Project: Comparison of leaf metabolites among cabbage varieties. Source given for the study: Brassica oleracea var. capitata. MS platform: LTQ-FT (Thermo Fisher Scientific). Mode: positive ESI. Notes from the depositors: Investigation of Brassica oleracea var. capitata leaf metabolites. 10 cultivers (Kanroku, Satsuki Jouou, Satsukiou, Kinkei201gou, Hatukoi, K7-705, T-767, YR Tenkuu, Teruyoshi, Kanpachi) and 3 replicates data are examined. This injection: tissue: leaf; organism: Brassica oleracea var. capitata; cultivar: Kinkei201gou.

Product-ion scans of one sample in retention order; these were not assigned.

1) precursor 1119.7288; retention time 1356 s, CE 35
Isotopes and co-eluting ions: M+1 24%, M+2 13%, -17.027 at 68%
* 532.354 -> 487
* 619.399 -> 238
* 777.327 -> 612
* 854.198 -> 532
* 889.704 -> 380
* 893.351 -> 875
* 895.300 -> 1000
* 939.425 -> 496
* 1018.419 -> 583
* 1101.739 -> 323

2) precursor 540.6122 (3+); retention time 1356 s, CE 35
* 377.327 -> 305
* 393.524 -> 318
* 498.124 -> 274
* 509.639 -> 603
* 522.364 -> 480
* 531.685 -> 730
* 680.424 -> 233
* 736.597 -> 1000
* 812.445 -> 300
* 1152.614 -> 260

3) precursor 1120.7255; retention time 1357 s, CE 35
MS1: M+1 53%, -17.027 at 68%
* 863.313 -> 251
* 882.106 -> 249
* 922.600 -> 374
* 932.363 -> 525
* 989.909 -> 645
* 1000.896 -> 292
* 1010.590 -> 1000
* 1077.711 -> 445
* 1093.319 -> 423
* 1093.962 -> 384

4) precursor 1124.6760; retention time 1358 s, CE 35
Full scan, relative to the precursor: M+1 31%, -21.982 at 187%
* 994.585 -> 73
* 995.635 -> 56
* 1065.671 -> 1000
* 1066.653 -> 889
* 1105.692 -> 229
* 1106.677 -> 228

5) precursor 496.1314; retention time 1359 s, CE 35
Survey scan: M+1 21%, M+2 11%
* 221.058 -> 139
* 238.060 -> 88
* 367.078 -> 1000

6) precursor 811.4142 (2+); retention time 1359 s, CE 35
* 666.584 -> 152
* 680.092 -> 681
* 680.933 -> 166
* 722.704 -> 181
* 736.323 -> 721
* 737.044 -> 1000
* 788.175 -> 236
* 1065.552 -> 116
* 1164.467 -> 188
* 1165.617 -> 205

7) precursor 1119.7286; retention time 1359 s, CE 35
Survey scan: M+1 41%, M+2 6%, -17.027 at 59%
* 633.917 -> 89
* 649.341 -> 189
* 661.461 -> 150
* 885.419 -> 154
* 970.858 -> 781
* 1055.360 -> 106
* 1086.965 -> 110
* 1087.728 -> 129
* 1101.211 -> 268
* 1102.839 -> 1000

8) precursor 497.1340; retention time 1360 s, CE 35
* 220.971 -> 124
* 222.056 -> 75
* 237.971 -> 76
* 239.084 -> 48
* 367.052 -> 635
* 368.043 -> 1000

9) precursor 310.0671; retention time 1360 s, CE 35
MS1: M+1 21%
* 130.079 -> 1000
* 180.991 -> 448
* 204.043 -> 41
* 243.941 -> 62
* 246.088 -> 125
* 267.914 -> 101
* 282.054 -> 218

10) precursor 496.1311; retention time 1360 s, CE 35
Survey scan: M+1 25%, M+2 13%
* 220.997 -> 126
* 237.993 -> 71
* 367.118 -> 1000

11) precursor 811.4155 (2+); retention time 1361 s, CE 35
* 666.070 -> 241
* 679.915 -> 497
* 680.577 -> 478
* 722.644 -> 221
* 736.392 -> 1000
* 737.031 -> 967
* 788.121 -> 321
* 793.126 -> 120
* 1164.562 -> 289
* 1165.585 -> 184

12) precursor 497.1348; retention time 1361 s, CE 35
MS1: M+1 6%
* 220.983 -> 142
* 222.084 -> 55
* 238.003 -> 80
* 239.110 -> 55
* 367.088 -> 674
* 368.048 -> 1000

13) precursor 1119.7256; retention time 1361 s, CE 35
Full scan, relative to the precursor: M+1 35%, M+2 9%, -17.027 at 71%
* 417.297 -> 266
* 776.209 -> 232
* 791.539 -> 618
* 804.257 -> 690
* 957.203 -> 249
* 1057.074 -> 911
* 1070.360 -> 1000
* 1088.196 -> 748
* 1100.453 -> 286
* 1101.866 -> 461

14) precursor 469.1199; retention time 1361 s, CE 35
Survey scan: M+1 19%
* 210.992 -> 52
* 340.005 -> 1000

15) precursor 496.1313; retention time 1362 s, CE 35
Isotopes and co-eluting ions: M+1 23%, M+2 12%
* 221.038 -> 102
* 238.011 -> 78
* 367.018 -> 1000

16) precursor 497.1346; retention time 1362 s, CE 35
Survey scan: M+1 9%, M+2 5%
* 221.073 -> 130
* 222.097 -> 67
* 237.941 -> 105
* 239.075 -> 55
* 367.081 -> 686
* 368.059 -> 1000

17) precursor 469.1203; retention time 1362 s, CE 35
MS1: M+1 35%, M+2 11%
* 211.018 -> 53
* 340.042 -> 1000

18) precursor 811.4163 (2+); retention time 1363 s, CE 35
* 666.471 -> 75
* 680.120 -> 519
* 681.006 -> 110
* 722.731 -> 139
* 736.697 -> 1000
* 737.498 -> 253
* 788.208 -> 137
* 794.074 -> 85
* 1164.508 -> 110
* 1165.531 -> 150

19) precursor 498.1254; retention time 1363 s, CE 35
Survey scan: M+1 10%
* 222.988 -> 116
* 239.958 -> 81
* 367.024 -> 61
* 368.177 -> 214
* 369.141 -> 1000

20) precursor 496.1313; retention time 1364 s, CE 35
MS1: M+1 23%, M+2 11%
* 221.095 -> 121
* 237.963 -> 85
* 367.060 -> 1000

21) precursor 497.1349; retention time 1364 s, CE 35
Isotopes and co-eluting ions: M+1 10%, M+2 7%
* 221.001 -> 122
* 222.052 -> 64
* 237.949 -> 95
* 239.105 -> 42
* 367.045 -> 631
* 368.055 -> 1000

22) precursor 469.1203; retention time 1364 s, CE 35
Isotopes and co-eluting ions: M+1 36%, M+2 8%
* 211.047 -> 59
* 265.124 -> 41
* 340.039 -> 1000

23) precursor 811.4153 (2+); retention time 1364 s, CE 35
* 666.362 -> 102
* 680.093 -> 573
* 680.983 -> 97
* 722.627 -> 112
* 736.624 -> 1000
* 737.463 -> 192
* 787.862 -> 109
* 788.549 -> 136
* 1164.585 -> 152
* 1165.540 -> 128

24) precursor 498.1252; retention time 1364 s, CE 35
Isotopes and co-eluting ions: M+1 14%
* 223.064 -> 115
* 239.933 -> 72
* 367.185 -> 67
* 368.231 -> 199
* 369.143 -> 1000

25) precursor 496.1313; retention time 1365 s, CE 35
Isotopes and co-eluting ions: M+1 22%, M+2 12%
* 221.066 -> 113
* 237.965 -> 78
* 367.065 -> 1000

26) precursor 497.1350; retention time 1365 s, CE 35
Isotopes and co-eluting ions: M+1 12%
* 221.015 -> 126
* 222.030 -> 64
* 238.010 -> 78
* 239.085 -> 48
* 367.062 -> 705
* 368.036 -> 1000

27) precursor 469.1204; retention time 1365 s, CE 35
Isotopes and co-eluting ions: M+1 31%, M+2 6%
* 211.015 -> 51
* 265.158 -> 42
* 340.072 -> 1000

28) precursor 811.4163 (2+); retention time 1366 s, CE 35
* 666.182 -> 110
* 680.168 -> 475
* 680.973 -> 128
* 722.738 -> 112
* 736.718 -> 1000
* 737.559 -> 236
* 788.233 -> 168
* 793.626 -> 107
* 1164.550 -> 107
* 1165.579 -> 157

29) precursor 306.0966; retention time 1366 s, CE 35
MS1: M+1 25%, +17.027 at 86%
* 130.107 -> 1000

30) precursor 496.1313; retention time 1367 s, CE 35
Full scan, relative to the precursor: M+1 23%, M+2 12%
* 221.067 -> 120
* 237.945 -> 84
* 367.075 -> 1000
